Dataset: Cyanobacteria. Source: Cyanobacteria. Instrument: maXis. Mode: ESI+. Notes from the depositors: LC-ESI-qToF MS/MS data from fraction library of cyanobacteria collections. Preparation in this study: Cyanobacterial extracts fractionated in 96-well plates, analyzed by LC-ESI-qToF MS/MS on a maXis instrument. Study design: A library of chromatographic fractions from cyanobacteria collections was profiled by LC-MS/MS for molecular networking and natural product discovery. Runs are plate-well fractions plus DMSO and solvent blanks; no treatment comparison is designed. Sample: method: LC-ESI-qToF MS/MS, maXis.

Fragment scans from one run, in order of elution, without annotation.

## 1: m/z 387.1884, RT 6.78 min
strong (>30%): 161.098 179.078 179.104 190.123 227.138 299.152 311.016 319.239 364.700 369.122 383.950 384.309 385.233 385.290

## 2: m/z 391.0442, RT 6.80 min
strong (>30%): 389.266
medium (5-30%): 119.046 133.086 149.022 159.081 227.149 247.210 299.155 301.216 317.219 334.901 371.126 385.284 388.254

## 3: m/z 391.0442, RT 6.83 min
strong (>30%): 389.265
medium (5-30%): 149.019 388.259
weak (<5%): 133.086 150.099 151.005 273.147 277.952 305.110 308.983 335.287 377.326 388.179 389.348

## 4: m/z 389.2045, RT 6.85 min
strong (>30%): 387.251
medium (5-30%): 127.071 127.169 149.020 160.896 161.058 192.108 208.101 223.154 241.085 309.199 351.208 364.201 386.246

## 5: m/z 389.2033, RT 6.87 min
strong (>30%): 387.246
medium (5-30%): 145.106 149.022 159.114 220.115 230.161 241.153 298.079 309.199 329.061 333.265 343.262 380.790 386.237

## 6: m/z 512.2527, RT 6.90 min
strong (>30%): 148.071 260.193 452.312 453.304
medium (5-30%): 107.084 149.070 165.087 346.114 357.124 381.210 454.319 467.798 509.316 510.330

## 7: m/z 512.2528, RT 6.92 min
strong (>30%): 452.310 453.313
medium (5-30%): 147.126 155.092 163.107 173.129 176.105 229.082 260.198 323.150 367.150 376.701 377.224 510.337

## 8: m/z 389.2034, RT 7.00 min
strong (>30%): 151.079 387.248
medium (5-30%): 149.018 172.112 241.156 245.109 249.109 327.234 328.079 349.174 354.209 369.216 379.266 387.200

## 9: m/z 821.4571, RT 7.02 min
strong (>30%): 380.314 381.315 439.385 525.414 819.573
medium (5-30%): 265.250 455.382 567.420 607.448 653.510 677.501 679.483 817.553 819.473

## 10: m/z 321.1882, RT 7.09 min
strong (>30%): 147.111 188.127 214.965 246.222 263.761 265.250 267.175 273.137 279.038 318.215 319.222
medium (5-30%): 195.966 203.102 241.196

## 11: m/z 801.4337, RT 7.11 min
strong (>30%): 336.321 369.245 380.315 398.320 439.386 440.394 567.431 759.565 799.474
medium (5-30%): 381.314 403.263 417.337 421.219 645.472

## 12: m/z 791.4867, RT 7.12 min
strong (>30%): 380.315 789.596
medium (5-30%): 187.108 197.183 213.250 265.251 300.202 347.122 381.312 439.385 771.574 773.602 787.576 788.588

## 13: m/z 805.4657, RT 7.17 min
strong (>30%): 380.312 381.320 439.389 440.392 455.385 511.413 759.554 789.601 803.577
medium (5-30%): 282.272 567.436 621.481 661.508 760.556

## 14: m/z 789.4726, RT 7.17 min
strong (>30%): 369.241 380.313 381.317 439.385 441.330 787.578
medium (5-30%): 169.103 189.133 265.249 313.273 345.207 440.383 553.321 783.782

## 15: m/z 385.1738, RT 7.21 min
strong (>30%): 257.150 298.189
medium (5-30%): 177.086 217.119 218.127 221.112 232.147 244.143 258.154 297.184 299.195 315.194 339.193 367.225

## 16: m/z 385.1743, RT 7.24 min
strong (>30%): 257.150 298.189 339.192
medium (5-30%): 177.088 217.116 218.128 244.141 258.153 261.145 297.181 299.192 315.191 340.194 367.223

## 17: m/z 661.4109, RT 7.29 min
strong (>30%): 149.136 157.100 158.964 226.951 369.242 380.314 380.390 628.339 658.372
medium (5-30%): 183.051 266.909 306.136 402.944 641.853

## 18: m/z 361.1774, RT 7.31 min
strong (>30%): 235.130 274.190
medium (5-30%): 173.089 193.122 236.132 275.162 275.193 285.188 306.179 315.193 316.195 343.220 344.227 359.214

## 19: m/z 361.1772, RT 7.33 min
strong (>30%): 232.144 234.158 235.129 274.188 315.190
medium (5-30%): 197.132 223.127 233.147 235.158 253.193 275.159 306.176 316.195 343.222

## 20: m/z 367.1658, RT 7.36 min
strong (>30%): 142.080 195.134 201.119 201.165 217.109 223.062 264.195 283.192 309.218 313.297 321.229 342.183 361.219 365.268

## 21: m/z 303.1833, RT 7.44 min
strong (>30%): 107.083 119.081 122.103 175.144 181.116 207.137 229.161 235.167 267.208 285.217 287.241 301.130
medium (5-30%): 103.056 149.136

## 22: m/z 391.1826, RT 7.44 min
strong (>30%): 137.022 143.088 149.021 167.036 195.123 228.149 231.116 243.209 250.175 263.102 342.182 349.263 360.198 389.306

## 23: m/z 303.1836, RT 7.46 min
strong (>30%): 95.084 105.069 131.083 133.102 145.099 147.116 159.118 167.104 175.145 179.105 193.122 221.156 285.223 301.131

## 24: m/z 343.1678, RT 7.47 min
strong (>30%): 282.276 341.177
medium (5-30%): 131.091 145.103 159.111 165.123 169.099 175.032 181.103 199.104 202.167 215.116 283.283 299.194

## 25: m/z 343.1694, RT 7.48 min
strong (>30%): 282.276 299.199 324.284
medium (5-30%): 111.044 131.081 145.108 159.119 181.101 187.143 189.122 195.126 199.111 283.279 341.180

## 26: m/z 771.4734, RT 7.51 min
strong (>30%): 397.290 398.293
medium (5-30%): 380.313 755.588
weak (<5%): 282.158 381.313 394.279 399.298 439.388 512.417 581.436 581.933 756.588 771.481

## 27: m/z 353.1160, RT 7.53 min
strong (>30%): 189.019 271.090 351.248
medium (5-30%): 92.983 183.856 190.089 190.169 191.141 261.115 267.232 272.097 284.939 315.060 340.727

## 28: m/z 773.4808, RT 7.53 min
strong (>30%): 380.314 381.317 397.288 398.297 439.388 755.592
medium (5-30%): 175.817 231.972 265.250 413.266 511.404 770.590 771.583 773.481

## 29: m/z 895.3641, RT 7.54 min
strong (>30%): 184.072
medium (5-30%): 104.109 241.066 329.147 330.133 497.307 500.328 512.831 613.349 615.295 625.357 892.520 892.640 893.513

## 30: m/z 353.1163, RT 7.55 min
strong (>30%): 189.016 271.093
medium (5-30%): 150.053 171.004 179.072 189.051 190.015 249.181 267.156 272.101 273.173 279.198 288.923 351.252

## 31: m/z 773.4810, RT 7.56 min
strong (>30%): 380.312 755.586
medium (5-30%): 139.086 149.133 221.011 223.148 381.313 439.383 440.393 455.384 585.821 726.243 737.572 771.487

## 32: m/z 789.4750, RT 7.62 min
strong (>30%): 380.315 439.387 455.383 647.497 743.553 744.556 787.582
medium (5-30%): 265.256 371.255 381.316 440.391 511.405 608.475 771.599

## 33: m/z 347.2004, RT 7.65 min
strong (>30%): 128.066 131.091 143.084 191.100 209.118 246.225 267.129 267.167 285.171 288.230 328.996 345.159 345.213 345.245

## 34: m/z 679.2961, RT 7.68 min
strong (>30%): 313.272 497.306 498.317 499.329
medium (5-30%): 128.953 237.223 241.150 345.141 366.182 366.209 415.274 423.163 475.345 677.430

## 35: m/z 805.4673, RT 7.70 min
strong (>30%): 380.313 439.387 455.383 607.468 608.464 647.499 648.497 803.575
medium (5-30%): 381.320 440.387 511.406 565.458 701.545 759.536

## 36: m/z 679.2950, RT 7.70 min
strong (>30%): 205.080 313.275 497.306
medium (5-30%): 95.123 157.048 201.077 226.954 257.236 314.125 352.263 369.705 498.305 597.762 675.539

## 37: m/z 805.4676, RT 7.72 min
strong (>30%): 380.315 439.387 511.409 567.438 607.468 647.500 648.500 803.569
medium (5-30%): 381.318 440.389 455.379 568.441 608.472 662.512

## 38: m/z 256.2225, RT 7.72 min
strong (>30%): 88.904 93.889 112.120 156.976 161.129 162.069 165.896 172.844 177.134 193.103 195.914 208.173 217.009 224.035

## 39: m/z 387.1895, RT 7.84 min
strong (>30%): 217.119 258.158 299.160
medium (5-30%): 135.077 181.083 191.103 218.123 259.162 269.151 275.163 300.166 369.238 370.245 371.253

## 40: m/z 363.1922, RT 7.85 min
strong (>30%): 234.158 275.162 276.166
medium (5-30%): 146.066 155.097 180.110 183.125 235.161 236.163 251.165 266.145 275.854 345.236 346.242

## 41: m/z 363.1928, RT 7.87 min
strong (>30%): 234.158 275.161
medium (5-30%): 135.077 179.104 233.149 235.161 249.142 266.149 276.166 345.236 346.244
weak (<5%): 121.023 322.276 331.261

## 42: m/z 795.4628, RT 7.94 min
strong (>30%): 271.206 365.280 387.242 402.300 403.299 627.466 707.498 708.504 749.541 750.547 791.612 792.614 793.605 793.623

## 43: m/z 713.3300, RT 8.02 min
strong (>30%): 345.236 346.242 369.237 711.422
medium (5-30%): 178.105 219.098 347.243 370.233 371.245 387.241 388.251 457.204 530.229 711.332

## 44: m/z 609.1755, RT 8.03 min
strong (>30%): 383.154 486.227 504.244 515.243 516.243 531.232 549.254 550.253 551.257 559.230 560.235 563.277 591.251 592.257

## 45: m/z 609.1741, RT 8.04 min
strong (>30%): 475.210 485.226 486.211 487.204 503.244 515.240 531.237 549.249 550.254 559.230 577.243 591.255 592.258
medium (5-30%): 532.228

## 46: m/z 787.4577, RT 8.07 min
strong (>30%): 380.316 439.390 440.390 455.382 607.466
medium (5-30%): 264.263 265.252 380.266 381.315 441.392 511.405 608.469 647.486 703.522

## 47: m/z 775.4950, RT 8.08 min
strong (>30%): 363.247 369.239 380.316 381.317 433.289 439.391 761.585 771.598 772.474 773.598
medium (5-30%): 382.320 402.287 437.376 772.583

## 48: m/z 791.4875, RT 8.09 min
strong (>30%): 380.313 439.386 455.381 607.469 704.520 789.597
medium (5-30%): 381.314 511.407 608.484 703.526 709.517 772.587 787.582 788.601

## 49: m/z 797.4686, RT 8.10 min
strong (>30%): 325.244 402.296 433.293 709.511 795.586
medium (5-30%): 326.245 387.243 403.306 433.151 434.289 461.373 477.372 667.458 669.478

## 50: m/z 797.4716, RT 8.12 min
strong (>30%): 402.298 415.279 433.293 667.464 795.583
medium (5-30%): 271.197 306.167 387.252 403.301 434.288 533.389 668.476 669.481 794.612

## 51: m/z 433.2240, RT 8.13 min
strong (>30%): 251.161 387.251 415.279 416.279 431.267
medium (5-30%): 119.085 178.091 189.131 226.949 311.293 318.205 329.675 335.408 431.350

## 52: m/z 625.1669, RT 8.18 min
strong (>30%): 433.295 447.302 492.222 493.254 509.212 536.249 538.244 539.258 547.230 553.864 565.237 566.251 608.436 623.251

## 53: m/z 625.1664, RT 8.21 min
strong (>30%): 195.076 451.213 465.218 501.233 504.229 509.222 521.257 522.266 526.254 538.258 547.241 565.238 566.256 623.243

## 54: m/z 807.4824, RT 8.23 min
strong (>30%): 380.314 439.388 455.384 567.434 568.443 719.523 805.593
medium (5-30%): 313.268 381.318 440.391 526.425 607.460 720.526 805.501

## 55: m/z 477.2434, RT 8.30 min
strong (>30%): 133.084 135.121 193.078 233.165 312.031 349.269 377.281 391.249 396.230 433.155 459.295 475.160 475.262 475.337

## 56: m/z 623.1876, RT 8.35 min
strong (>30%): 460.231 476.220 477.269 486.209 503.244 504.250 517.242 531.237 550.253 551.261 552.268 559.232 605.269 606.273

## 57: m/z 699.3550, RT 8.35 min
strong (>30%): 135.114 145.108 311.302 313.269 424.903 430.912 443.227 444.231 497.310 535.241 554.286 561.240 561.881 576.493

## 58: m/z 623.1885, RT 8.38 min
strong (>30%): 475.210 476.216 478.233 503.241 515.241 531.236 532.241 549.243 550.258 551.260 559.231 560.237 577.249 605.273

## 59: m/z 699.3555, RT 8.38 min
strong (>30%): 111.074 226.950 255.214 288.925 365.260 443.227 497.308 499.315 517.379 518.383 538.413 616.314 681.418 693.306

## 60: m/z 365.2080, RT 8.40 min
strong (>30%): 263.160
medium (5-30%): 149.093 193.117 222.159 235.131 237.141 264.162 347.254 348.256
weak (<5%): 165.087 167.103 236.137 251.163 363.248

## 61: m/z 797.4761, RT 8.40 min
strong (>30%): 271.200 402.302 461.373 589.422 709.511 795.591
medium (5-30%): 365.275 455.261 590.422 627.469 628.469 629.436 710.520 795.661

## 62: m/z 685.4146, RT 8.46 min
strong (>30%): 345.239 346.249 347.259 683.430
medium (5-30%): 136.082 223.008 274.114 283.191 295.189 313.274 365.261 451.308 548.295 626.206

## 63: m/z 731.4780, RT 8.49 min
strong (>30%): 387.248
medium (5-30%): 286.234 347.261 352.280 365.263 371.246 388.253 389.253 728.461 729.481
weak (<5%): 163.111 180.072 327.228 403.229

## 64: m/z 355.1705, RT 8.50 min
strong (>30%): 141.095 181.088 187.054 191.111 217.077 220.952 223.101 229.067 257.888 288.920 311.234 313.248 314.221 329.238

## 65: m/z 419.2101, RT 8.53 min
strong (>30%): 150.998 177.023 189.158 199.158 201.148 215.099 251.049 256.311 261.205 334.257 339.293 352.227 360.022 417.310

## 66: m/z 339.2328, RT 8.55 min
strong (>30%): 95.082 199.146 234.120 268.214 279.228 281.230 293.210 294.131 311.156 319.744 321.304 323.175 337.203

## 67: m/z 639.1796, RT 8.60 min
strong (>30%): 421.225 452.222 465.233 466.234 475.215 493.252 494.263 503.241 509.217 521.258 524.236 538.251 539.263 565.242

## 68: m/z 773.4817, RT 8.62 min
strong (>30%): 380.314 381.313
medium (5-30%): 116.069 226.947 265.255 347.252 378.294 382.324 398.329 439.388 440.386 702.858 771.484 771.588

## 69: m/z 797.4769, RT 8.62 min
strong (>30%): 226.951 277.174 306.174 589.442 590.455 669.482 670.498 671.490
medium (5-30%): 271.197 402.295 461.371 675.362 727.459 738.527

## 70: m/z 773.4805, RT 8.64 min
strong (>30%): 380.313 439.390 771.487 771.588
medium (5-30%): 147.075 158.964 226.947 265.252 313.273 347.257 378.300 381.318 382.318 773.485

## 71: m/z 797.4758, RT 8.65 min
strong (>30%): 131.086 277.178 301.213 365.237 380.324 381.325 402.296 461.368 669.476 670.483 671.491 736.499 795.398 795.583

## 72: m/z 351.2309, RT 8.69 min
strong (>30%): 349.181
medium (5-30%): 121.104 127.147 149.131 157.125 167.144 213.189 215.189 282.255 293.281 294.298 310.879 333.278 349.269

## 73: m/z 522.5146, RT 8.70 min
strong (>30%): 92.064 103.005 183.080 210.144 259.130 311.156 313.234 337.126 352.286 355.216 392.220 479.315 519.971 522.515

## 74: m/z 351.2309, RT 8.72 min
strong (>30%): 331.301 349.180
medium (5-30%): 107.086 111.082 135.116 151.110 157.090 199.000 242.223 295.826 312.305 313.279 336.242 349.261

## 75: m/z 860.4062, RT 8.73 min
strong (>30%): 184.072 301.087 313.272 314.274 329.117 497.306 569.321 665.383 705.415 706.424 858.548
medium (5-30%): 161.113 666.383 719.424

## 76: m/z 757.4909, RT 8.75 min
strong (>30%): 201.162 380.312 381.319 439.397 754.546 755.573
medium (5-30%): 146.119 175.106 291.971 336.191 364.213 378.300 416.284 472.347

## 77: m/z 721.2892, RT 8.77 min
strong (>30%): 145.101 173.092 189.158 293.196 301.209 311.946 313.274 365.303 367.222 497.075 507.333 515.309 538.444 628.269

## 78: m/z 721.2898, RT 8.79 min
strong (>30%): 107.047 299.068 301.216 315.159 370.164 405.147 421.738 439.245 507.319 510.342 609.277 609.335 610.286 718.378

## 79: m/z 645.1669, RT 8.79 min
strong (>30%): 537.223 538.220 555.239 581.216 607.421
medium (5-30%): 167.126 182.120 277.259 301.200 313.276 584.414 602.411 625.436 627.246

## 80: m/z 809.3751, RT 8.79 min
strong (>30%): 295.196 313.271 314.276 335.181 336.187 497.307 551.443 553.257 554.260 589.445 776.625 806.505 807.606
medium (5-30%): 625.441

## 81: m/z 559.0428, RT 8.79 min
strong (>30%): 301.209
medium (5-30%): 175.132 207.043 209.081 302.212 303.215 369.189 371.118 503.270 513.201 514.342 556.407 556.456 557.376

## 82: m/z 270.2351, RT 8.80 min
strong (>30%): 109.107 121.100 141.085 147.065 149.094 171.064 198.111 228.083 228.236 230.946 237.183 253.205 264.793

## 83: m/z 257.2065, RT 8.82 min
strong (>30%): 103.073 104.093 125.093 135.113 139.114 145.116 153.125 163.145 173.155 177.160 187.178 201.184 219.203 237.190

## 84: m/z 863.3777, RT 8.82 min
strong (>30%): 301.086 497.308 625.354 626.361 665.387 666.388 719.432
medium (5-30%): 184.071 313.271 373.111 498.307 705.414 706.424 720.433

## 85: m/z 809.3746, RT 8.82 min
strong (>30%): 313.272 335.181 498.309 553.259 554.263 807.614
medium (5-30%): 301.210 381.307 497.310 499.314 647.459 805.508 806.498 807.526

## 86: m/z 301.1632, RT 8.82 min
strong (>30%): 257.249 258.248
medium (5-30%): 101.058 122.068 129.088 135.100 199.163 219.207 240.240 275.269 276.257 281.177 283.185 284.179

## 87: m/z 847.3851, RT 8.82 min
strong (>30%): 184.074 301.080 313.275 377.258 497.309 498.308 569.330 624.385 625.365 665.381 761.434 801.480 845.506
medium (5-30%): 667.400

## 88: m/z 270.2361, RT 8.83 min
strong (>30%): 158.117 167.034 212.130 251.237

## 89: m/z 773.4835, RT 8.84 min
strong (>30%): 380.315 439.388 727.561 728.565
medium (5-30%): 381.320 440.391 455.382 456.385 511.406 645.519 646.522 729.567 771.487 771.586

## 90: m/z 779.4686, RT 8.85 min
strong (>30%): 381.321 402.297 720.517 721.522 729.571 775.611 776.617
medium (5-30%): 301.208 380.315 382.326 461.373 730.559 776.471 777.615

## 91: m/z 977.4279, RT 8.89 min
strong (>30%): 145.924 163.114 172.114 211.151 226.949 259.090 282.275 437.185 445.027 614.490 659.354 660.369 819.518 907.654
